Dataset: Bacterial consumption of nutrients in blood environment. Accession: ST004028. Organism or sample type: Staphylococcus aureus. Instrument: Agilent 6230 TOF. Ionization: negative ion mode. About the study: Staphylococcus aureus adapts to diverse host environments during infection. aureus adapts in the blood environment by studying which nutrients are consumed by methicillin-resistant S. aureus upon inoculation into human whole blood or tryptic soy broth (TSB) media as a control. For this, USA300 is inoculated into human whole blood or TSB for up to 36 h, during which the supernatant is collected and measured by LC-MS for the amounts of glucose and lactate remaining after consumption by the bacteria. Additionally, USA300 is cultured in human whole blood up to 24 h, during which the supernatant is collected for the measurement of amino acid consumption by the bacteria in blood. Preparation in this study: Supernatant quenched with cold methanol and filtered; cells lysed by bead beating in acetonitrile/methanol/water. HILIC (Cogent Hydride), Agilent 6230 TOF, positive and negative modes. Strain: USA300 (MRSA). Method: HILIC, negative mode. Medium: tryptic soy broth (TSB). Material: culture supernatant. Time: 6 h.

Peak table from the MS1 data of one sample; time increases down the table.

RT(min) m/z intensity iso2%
4.39 432.177 6.8e3 -
4.39 117.018 5.9e3 -
4.41 329.132 4.3e4 -
4.41 481.244 1.8e4 -
4.41 511.234 1.7e4 -
4.41 311.159 9.6e3 -
4.41 346.152 9.3e3 -
4.41 556.294 8.6e3 -
4.41 598.284 8.3e3 -
4.41 968.007 8.0e3 -
4.41 605.274 7.2e3 -
4.41 216.141 7.2e3 -
4.41 226.071 7.0e3 -
4.41 306.918 6.6e3 -
4.41 316.946 5.8e3 -
4.43 479.260 4.5e4 -
4.43 289.137 4.5e4 -
4.43 475.263 4.0e4 45
4.43 574.329 2.8e4 -
4.43 436.234 2.1e4 -
4.43 317.120 1.8e4 -
4.43 235.105 1.8e4 -
4.43 513.243 1.7e4 -
4.43 472.195 1.6e4 -
4.43 351.095 1.6e4 -
4.43 439.288 1.6e4 -
4.43 320.138 1.4e4 -
4.43 501.230 1.1e4 -
4.43 611.193 1.1e4 -
4.43 280.104 8.8e3 -
4.43 424.172 7.3e3 -
4.43 399.169 6.3e3 -
4.44 219.044 2.0e4 -
4.44 511.287 1.3e4 -
4.44 502.248 7.2e3 -
4.44 625.294 6.6e3 -
4.44 171.064 6.2e3 -
4.46 442.222 5.0e4 -
4.46 301.138 1.7e4 -
4.46 480.197 1.5e4 -
4.46 314.204 1.5e4 -
4.46 405.189 1.0e4 -
4.46 730.338 7.8e3 -
4.46 739.196 6.7e3 -
4.46 600.278 6.0e3 -
4.48 215.138 4.7e4 -
4.48 279.101 4.2e4 -
4.48 471.277 1.9e4 -
4.48 585.276 1.6e4 -
4.48 478.211 1.6e4 -
4.48 456.243 1.4e4 -
4.48 263.107 1.4e4 -
4.48 717.215 1.3e4 -
4.48 310.107 1.1e4 -
4.48 557.267 9.7e3 -
4.48 438.220 8.5e3 -
4.48 514.282 8.3e3 -
4.48 411.111 8.2e3 -
4.48 591.277 6.9e3 -
4.49 467.216 2.4e4 -
4.49 287.127 2.0e4 -
4.49 383.162 1.3e4 -
4.49 649.254 6.7e3 -
4.51 320.146 1.3e4 -
4.51 527.077 1.2e4 -
4.51 248.050 1.2e4 -
4.51 845.400 7.0e3 -
4.51 517.047 6.1e3 -
4.51 321.117 5.8e3 -
4.53 455.242 4.4e4 -
4.53 459.092 2.4e4 -
4.53 449.059 2.3e4 -
4.53 328.180 1.9e4 -
4.53 453.101 1.7e4 -
4.53 456.189 1.7e4 -
4.53 451.059 1.6e4 -
4.53 537.107 1.6e4 -
4.53 473.060 1.3e4 -
4.53 536.200 9.5e3 -
4.53 571.265 9.4e3 -
4.53 176.091 8.4e3 -
4.53 621.245 8.1e3 -
4.53 747.233 7.8e3 -
4.53 578.304 7.5e3 -
4.53 732.383 7.5e3 -
4.53 594.246 6.8e3 -
4.53 558.285 6.4e3 -
4.53 511.062 6.2e3 -
4.54 888.269 4.3e4 18
4.54 402.142 3.9e4 -
4.54 910.251 3.2e4 -
4.54 932.233 2.3e4 -
4.54 273.141 2.2e4 -
4.54 387.127 2.1e4 -
4.54 593.226 2.0e4 -
4.54 422.128 1.6e4 -
4.54 521.172 1.5e4 -
4.54 458.203 1.4e4 -
4.54 696.351 1.1e4 -
4.54 461.087 9.0e3 -
4.54 220.081 8.7e3 -
4.54 686.343 6.9e3 -
4.54 697.341 6.9e3 -
4.54 536.280 6.1e3 -
4.56 413.236 1.1e4 -
4.56 656.321 8.7e3 -
4.56 236.093 8.1e3 -
4.58 691.237 2.8e4 -
4.58 601.248 2.0e4 -
4.58 348.166 2.0e4 -
4.58 713.217 1.4e4 -
4.58 443.631 1.4e4 -
4.58 781.398 1.3e4 -
4.58 954.216 1.2e4 -
4.58 272.077 1.2e4 -
4.58 290.129 1.1e4 -
4.58 753.238 1.0e4 -
4.58 602.269 8.0e3 -
4.58 620.307 5.9e3 -
4.59 426.176 2.5e4 -
4.59 390.171 2.3e4 -
4.59 642.296 1.3e4 -
4.59 388.156 1.2e4 -
4.59 307.092 9.7e3 -
4.59 564.305 6.6e3 -
4.61 546.295 8.1e3 -
4.61 348.090 7.7e3 -
4.61 775.218 6.8e3 -
4.63 395.166 1.8e4 -
4.63 758.248 1.8e4 -
4.63 531.231 1.3e4 -
4.63 275.094 1.2e4 -
4.63 439.181 1.2e4 -
4.63 491.221 9.8e3 -
4.63 798.407 7.2e3 -
4.63 569.245 6.4e3 -
4.63 164.955 6.3e3 -
4.63 572.291 6.3e3 -
4.63 361.168 6.0e3 -
4.63 316.948 5.5e3 -
4.64 386.150 2.2e4 -
4.64 434.155 1.4e4 -
4.64 662.259 1.3e4 -
4.64 383.168 1.2e4 -
4.64 318.122 9.0e3 -
4.64 1021.622 7.6e3 -
4.64 492.227 5.8e3 -
4.66 381.179 2.3e4 -
4.66 304.076 2.1e4 -
4.66 287.123 1.8e4 -
4.66 303.088 1.8e4 -
4.66 439.189 1.1e4 -
4.66 459.231 1.1e4 -
4.66 339.092 1.1e4 -
4.66 560.312 1.0e4 -
4.66 130.086 9.3e3 -
4.66 478.220 6.5e3 -
4.66 484.222 6.0e3 -
4.68 357.133 2.8e4 -
4.68 359.053 1.5e4 -
4.68 404.203 1.5e4 -
4.68 405.197 1.1e4 -
4.68 303.147 9.7e3 -
4.68 495.224 9.6e3 -
4.68 133.923 8.1e3 -
4.68 306.122 7.8e3 -
4.68 572.285 7.1e3 -
4.68 468.201 7.1e3 -
4.69 275.120 2.0e4 -
4.69 490.184 1.8e4 -
4.69 413.169 1.5e4 -
4.69 505.208 1.3e4 -
4.69 270.097 8.3e3 -
4.69 589.304 7.4e3 -
4.69 264.032 7.0e3 -
4.69 351.077 6.9e3 -
4.69 845.270 6.8e3 -
4.69 783.100 6.4e3 -
4.71 703.158 4.7e4 -
4.71 465.242 3.0e4 -
4.71 186.017 2.8e4 -
4.71 311.047 2.6e4 -
4.71 311.098 2.4e4 -
4.71 725.141 2.0e4 -
4.71 258.021 8.9e3 -
4.71 299.089 8.6e3 -
4.72 632.296 5.0e4 -
4.72 360.172 1.6e4 -
4.72 441.193 1.6e4 -
4.72 188.017 7.2e3 -
4.72 452.217 6.3e3 -
4.74 150.041 8.2e3 -
4.74 247.968 6.7e3 -
4.76 389.121 3.9e4 -
4.76 365.105 2.7e4 -
4.76 365.164 2.4e4 -
4.77 132.924 4.6e4 -
4.77 488.267 2.9e4 -
4.77 335.087 1.6e4 -
4.77 285.001 1.3e4 -
4.77 303.092 1.2e4 -
4.77 305.101 1.1e4 -
4.77 432.153 1.1e4 -
4.77 220.071 7.4e3 -
4.79 301.100 3.1e4 -
4.79 451.229 2.2e4 -
4.79 466.141 1.5e4 -
4.79 341.123 9.3e3 -
4.79 318.115 8.3e3 -
4.79 385.143 6.7e3 -
4.79 286.059 6.5e3 -
4.82 241.056 4.5e4 -
4.82 249.087 3.8e4 -
4.82 586.268 3.5e4 -
4.82 390.180 3.3e4 -
4.82 261.041 3.1e4 -
4.82 403.116 2.8e4 -
4.82 487.114 2.1e4 -
4.82 329.028 2.0e4 -
4.82 607.215 1.9e4 -
4.82 808.303 1.5e4 -
4.82 498.145 1.4e4 -
4.82 752.406 1.2e4 -
4.82 620.297 1.0e4 -
4.82 291.114 8.8e3 -
4.82 643.321 7.5e3 -
4.82 550.266 7.0e3 -
4.84 171.005 4.4e4 -
4.84 294.117 2.6e4 -
4.84 544.299 1.5e4 -
4.84 667.362 1.2e4 -
4.86 180.065 4.8e4 -
4.86 327.123 4.0e4 -
4.86 417.208 2.5e4 -
4.86 275.070 2.4e4 -
4.86 255.056 2.3e4 -
4.86 272.122 2.2e4 -
4.86 506.250 1.8e4 -
4.86 606.305 1.2e4 -
4.86 689.370 9.2e3 -
4.86 600.311 8.5e3 -
4.87 221.091 4.8e4 -
4.87 382.186 4.5e4 -
4.87 479.254 4.1e4 -
4.87 410.241 3.8e4 -
4.87 403.218 3.0e4 -
4.87 287.078 2.9e4 -
4.87 395.164 2.8e4 -
4.87 493.235 2.7e4 -
4.87 458.197 2.6e4 -
4.87 427.182 2.5e4 -
4.87 560.313 2.5e4 -
4.87 501.239 2.3e4 -
4.87 645.365 2.3e4 -
4.87 320.154 2.2e4 -
4.87 458.260 1.9e4 -
4.87 232.058 1.9e4 -
4.87 596.287 1.8e4 -
4.87 487.247 1.7e4 -
4.87 520.270 1.6e4 -
4.87 531.217 1.4e4 -
4.87 529.260 1.4e4 -
4.87 385.241 1.3e4 -
4.87 726.467 1.2e4 -
4.87 638.333 1.2e4 -
4.87 597.285 1.1e4 -
4.87 630.303 1.1e4 -
4.87 766.500 1.0e4 -
4.87 512.244 9.7e3 -
4.87 494.232 9.5e3 -
4.87 561.294 9.1e3 -
4.87 756.474 9.1e3 -
4.89 379.207 5.0e4 -
4.89 357.157 4.7e4 -
4.89 627.403 4.6e4 -
4.89 456.231 4.6e4 -
4.89 523.239 4.5e4 -
4.89 465.245 4.2e4 -
4.89 251.108 4.2e4 -
4.89 451.236 4.0e4 -
4.89 202.119 3.6e4 -
4.89 477.263 2.7e4 -
4.89 399.225 2.7e4 -
4.89 467.228 2.6e4 -
4.89 405.221 2.2e4 -
4.89 524.338 2.1e4 -
4.89 483.220 2.1e4 -
4.89 562.299 2.0e4 -
4.89 416.173 1.9e4 -
4.89 180.972 1.7e4 -
4.89 499.227 1.5e4 -
4.89 262.125 1.4e4 -
4.89 289.080 1.2e4 -
4.89 351.173 1.2e4 -
4.89 502.315 1.1e4 -
4.89 663.370 1.0e4 -
4.89 555.254 1.0e4 -
4.89 290.124 9.9e3 -
4.91 345.126 5.0e4 -
4.91 232.121 4.2e4 -
4.91 341.130 1.9e4 -
4.91 534.282 1.3e4 -
4.91 480.237 1.2e4 -
4.91 298.106 9.8e3 -
4.92 539.140 2.2e4 -
4.92 316.043 1.7e4 -
4.92 781.516 1.6e4 -
4.92 617.282 1.5e4 -
4.92 476.228 1.2e4 -
4.92 641.379 9.2e3 -
4.92 306.013 9.0e3 -
4.94 503.283 3.4e4 -
4.94 299.109 3.1e4 -
4.94 248.055 2.9e4 -
4.94 360.160 2.5e4 -
4.96 579.321 4.9e4 -
4.96 580.321 3.2e4 -
4.96 451.119 2.4e4 -
4.96 613.309 2.3e4 -
4.96 718.412 2.0e4 -
4.96 620.319 2.0e4 -
4.96 592.306 2.0e4 -
4.96 685.386 1.9e4 -
4.96 585.282 1.9e4 -
4.96 218.041 1.7e4 -
4.96 619.323 1.4e4 -
4.96 655.366 1.2e4 -
4.96 614.304 1.1e4 -
4.96 652.331 1.1e4 -
4.96 609.300 9.4e3 -
4.97 507.250 4.0e4 -
4.97 574.352 3.9e4 -
4.97 443.248 3.9e4 -
4.97 407.186 3.5e4 -
4.97 424.126 3.3e4 -
4.97 671.396 3.1e4 -
4.97 547.303 3.1e4 -
4.97 548.302 2.9e4 -
4.97 719.420 2.7e4 -
4.97 509.252 2.7e4 -
4.97 478.210 2.6e4 -
4.97 661.385 2.5e4 -
4.97 508.264 2.3e4 -
4.97 380.096 2.2e4 -
4.97 469.226 2.1e4 -
4.97 696.427 2.0e4 -
4.97 601.252 1.8e4 -
4.97 606.317 1.7e4 -
4.97 458.190 1.6e4 -
4.97 751.384 1.6e4 -
4.97 550.313 1.6e4 -
4.97 480.221 1.5e4 -
4.97 605.324 1.5e4 -
4.97 594.310 1.5e4 -
4.97 625.297 1.5e4 -
4.97 603.361 1.4e4 -
4.97 512.254 1.3e4 -
4.97 782.414 1.2e4 -
4.97 689.381 1.2e4 -
4.97 703.393 1.1e4 -
4.97 683.344 1.1e4 -
4.97 677.361 1.1e4 -
4.97 537.233 1.1e4 -
4.97 484.223 1.0e4 -
4.97 535.257 1.0e4 -
4.97 611.288 9.9e3 -
4.97 598.284 9.8e3 -
4.97 391.104 8.2e3 -
4.99 776.453 4.5e4 -
4.99 735.392 4.1e4 -
4.99 479.236 2.8e4 -
4.99 402.161 2.7e4 -
4.99 317.091 2.6e4 -
4.99 604.312 2.4e4 -
4.99 610.298 2.0e4 -
4.99 622.308 2.0e4 -
4.99 529.254 2.0e4 -
4.99 502.246 1.5e4 -
4.99 577.311 1.2e4 -
4.99 262.132 1.1e4 -
4.99 575.342 1.1e4 -
5.01 370.151 5.0e4 -
5.01 818.322 4.7e4 -
5.01 230.011 4.4e4 -
5.01 417.265 4.3e4 -
5.01 382.179 3.2e4 -
5.01 416.166 2.2e4 -
5.01 538.353 2.1e4 -
5.01 166.062 1.8e4 -
5.01 375.207 1.5e4 -
5.01 396.035 1.4e4 -
5.01 729.280 1.1e4 -
5.02 130.086 2.6e4 -
5.02 372.144 2.0e4 -
5.02 228.141 1.9e4 -
5.02 659.257 1.8e4 -
5.02 303.088 1.6e4 -
5.02 461.084 1.6e4 -
5.02 176.089 1.3e4 -
5.02 655.176 1.3e4 -
